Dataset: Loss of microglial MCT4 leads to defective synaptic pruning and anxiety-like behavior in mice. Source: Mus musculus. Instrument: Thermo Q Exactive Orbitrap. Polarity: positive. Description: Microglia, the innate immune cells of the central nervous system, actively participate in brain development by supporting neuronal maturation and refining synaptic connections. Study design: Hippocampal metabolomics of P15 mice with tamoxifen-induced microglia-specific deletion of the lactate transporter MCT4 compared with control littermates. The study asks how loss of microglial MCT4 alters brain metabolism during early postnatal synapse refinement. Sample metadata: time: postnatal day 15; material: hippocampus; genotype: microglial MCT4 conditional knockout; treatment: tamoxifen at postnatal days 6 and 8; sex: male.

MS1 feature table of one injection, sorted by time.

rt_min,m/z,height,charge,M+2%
3.06,103.955,2.7e4,-,-
3.06,84.057,1.6e4,-,-
3.06,83.058,1.6e4,-,-
3.06,84.506,9.4e3,-,-
3.06,156.042,6.6e3,-,-
3.06,81.505,4.7e3,-,-
3.06,138.058,3.7e3,-,-
3.06,81.617,3.6e3,-,-
3.06,342.862,3.4e3,-,-
3.06,397.325,2.8e3,-,-
3.06,701.410,2.7e3,-,-
3.06,126.022,2.3e3,-,-
3.06,330.337,2.2e3,-,-
3.06,356.202,2.1e3,-,-
3.06,83.056,3.7e3,-,-
3.07,148.061,2.6e3,-,-
3.08,170.097,4.1e5,-,-
3.08,663.454,1.4e4,-,-
3.08,84.284,4.8e3,-,-
3.08,84.731,4.1e3,-,-
3.08,86.059,3.8e3,-,-
3.08,667.607,3.4e3,-,-
3.08,85.169,2.7e3,-,-
3.09,399.326,1.1e4,1,-
3.09,773.531,5.7e3,-,-
3.09,310.311,5.5e3,-,-
3.09,393.741,3.0e3,-,-
3.09,125.084,2.5e3,-,-
3.09,786.506,2.4e3,-,-
3.10,90.977,1.8e4,-,-
3.10,84.058,1.7e4,-,-
3.10,100.112,7.4e3,-,-
3.10,131.035,2.4e3,-,-
3.11,100.063,8.0e3,-,-
3.11,797.088,2.0e3,-,-
3.11,153.139,1.3e5,-,-
3.11,114.066,9.6e4,-,-
3.11,171.149,4.8e4,1,-
3.11,775.548,4.2e4,-,-
3.11,103.955,2.5e4,-,-
3.11,274.274,2.0e4,1,-
3.11,136.022,1.5e4,-,-
3.11,210.128,1.1e4,-,-
3.11,102.128,8.4e3,-,-
3.11,666.604,6.8e3,-,-
3.11,123.055,6.5e3,-,-
3.11,680.481,6.5e3,-,-
3.11,110.522,6.4e3,-,-
3.11,290.269,6.4e3,-,-
3.11,664.458,6.4e3,-,-
3.11,81.505,5.6e3,-,-
3.11,90.177,5.3e3,-,-
3.11,78.503,3.7e3,-,-
3.11,551.633,2.8e3,-,-
3.11,86.950,2.6e3,-,-
3.11,172.957,2.5e3,-,-
3.11,504.309,2.4e3,-,-
3.11,83.280,2.3e3,-,-
3.11,190.144,2.2e3,-,-
3.11,86.170,2.2e3,-,-
3.11,686.440,2.1e3,-,-
3.11,137.071,2.1e3,-,-
3.11,653.573,2.0e3,-,-
3.11,601.487,2.0e3,-,-
3.12,110.020,6.5e4,-,-
3.12,84.045,6.3e4,-,-
3.12,74.071,6.1e4,-,-
3.12,137.046,1.3e4,-,-
3.12,73.029,1.2e4,-,-
3.12,718.575,4.3e3,1,-
3.12,454.294,3.0e3,-,-
3.12,101.076,2.8e3,-,-
3.12,83.068,2.6e3,-,-
3.12,86.059,2.6e3,-,-
3.12,91.006,2.1e3,-,-
3.13,296.295,5.8e3,-,-
3.13,89.507,5.3e3,-,-
3.13,93.057,4.7e3,-,-
3.13,81.988,4.0e3,-,-
3.13,252.175,3.0e3,-,-
3.13,728.559,2.3e3,-,-
3.14,170.097,5.2e5,-,-
3.14,774.544,8.1e4,-,-
3.14,365.321,2.6e4,1,-
3.14,522.356,1.6e4,1,-
3.14,114.092,1.1e4,-,-
3.14,84.506,1.0e4,-,-
3.14,207.124,9.7e3,-,-
3.14,367.337,7.2e3,-,-
3.14,643.588,5.1e3,-,-
3.14,81.617,4.7e3,-,-
3.14,84.731,4.5e3,-,-
3.14,685.437,4.2e3,-,-
3.14,213.983,3.8e3,-,-
3.14,681.484,3.1e3,-,-
3.14,87.510,2.5e3,-,-
3.14,125.084,2.4e3,-,-
3.14,184.069,2.1e3,-,-
3.16,381.316,3.7e4,1,-
3.16,100.076,4.2e3,-,-
3.16,83.168,3.0e3,-,-
3.16,717.526,2.1e3,-,-
3.17,798.542,3.2e4,1,-
3.17,848.557,1.1e4,-,-
3.17,375.215,7.2e3,-,-
3.17,358.217,6.1e3,-,-
3.17,199.181,5.6e3,-,-
3.17,824.558,5.4e3,-,-
3.17,866.529,3.4e3,-,-
3.17,442.797,2.9e3,-,-
3.17,144.974,2.9e3,-,-
3.17,292.846,2.5e3,-,-
3.17,332.332,2.5e3,-,-
3.17,394.875,2.3e3,-,-
3.17,182.962,2.0e3,-,-
3.17,146.981,4.0e5,-,-
3.17,69.045,1.4e5,-,-
3.17,114.066,1.0e5,-,-
3.17,84.045,7.3e4,-,-
3.17,140.082,3.7e4,-,-
3.17,122.925,3.3e4,-,-
3.17,102.074,3.3e4,1,-
3.17,103.955,2.8e4,-,-
3.17,74.097,2.5e4,-,-
3.17,179.093,2.0e4,-,-
3.17,84.058,1.7e4,-,-
3.17,102.066,1.1e4,-,-
3.17,274.874,1.1e4,-,-
3.17,145.980,8.6e3,-,-
3.17,106.951,7.5e3,-,-
3.17,144.977,6.5e3,-,-
3.17,102.068,6.5e3,-,-
3.17,354.319,5.4e3,-,-
3.17,173.079,5.4e3,-,-
3.17,101.075,5.0e3,-,-
3.17,85.076,3.5e3,-,-
3.17,132.048,3.4e3,-,-
3.17,426.823,3.3e3,-,-
3.17,84.911,3.1e3,-,-
3.17,494.810,2.7e3,-,-
3.17,149.083,2.2e3,-,-
3.18,79.990,3.2e4,-,-
3.18,138.058,3.9e3,-,-
3.18,882.502,2.3e3,-,-
3.18,226.952,2.1e3,-,-
3.20,85.040,2.2e4,-,-
3.20,100.063,2.2e4,-,-
3.20,99.055,1.1e4,-,-
3.20,385.347,9.8e3,-,-
3.20,71.061,3.2e3,-,-
3.22,104.107,1.0e5,-,-
3.22,850.253,2.0e3,-,-
3.23,83.058,1.1e4,-,-
3.23,84.057,1.3e4,-,-
3.24,114.066,9.1e4,-,-
3.24,74.071,6.5e4,-,-
3.24,86.097,4.1e4,-,-
3.24,122.925,3.3e4,-,-
3.24,118.086,2.7e4,1,9
3.24,79.990,2.5e4,-,-
3.24,365.321,2.5e4,1,-
3.24,102.091,2.1e4,-,-
3.24,73.029,1.2e4,-,-
3.24,152.022,9.5e3,-,-
3.24,144.977,8.4e3,-,-
3.24,120.048,8.0e3,-,-
3.24,156.042,5.3e3,-,-
3.24,146.974,3.9e3,-,-
3.24,276.872,3.7e3,-,-
3.24,301.285,3.7e3,-,-
3.24,102.034,2.9e3,-,-
3.24,228.233,2.9e3,-,-
3.24,442.797,2.8e3,-,-
3.24,116.071,2.7e3,-,-
3.24,510.784,2.5e3,-,-
3.24,86.950,2.5e3,-,-
3.24,112.051,2.5e3,-,-
3.25,170.097,4.4e5,-,-
3.25,105.042,3.4e5,-,-
3.25,153.139,1.3e5,-,-
3.25,105.954,1.5e4,-,-
3.25,187.127,8.3e3,-,-
3.25,106.951,8.0e3,-,-
3.25,90.065,7.3e3,-,-
3.25,138.058,6.8e3,-,-
3.25,399.326,4.6e3,-,-
3.25,480.309,4.4e3,-,-
3.25,81.505,4.3e3,-,-
3.25,716.523,3.8e3,-,-
3.25,120.056,3.6e3,-,-
3.25,84.284,3.6e3,-,-
3.25,90.177,3.5e3,-,-
3.25,87.399,3.0e3,-,-
3.25,81.617,2.9e3,-,-
3.25,84.731,2.9e3,-,-
3.25,88.060,2.7e3,-,-
3.25,774.601,2.4e3,-,-
3.25,75.055,2.3e3,-,-
3.25,127.050,2.1e3,-,-
3.25,152.057,2.1e3,-,-
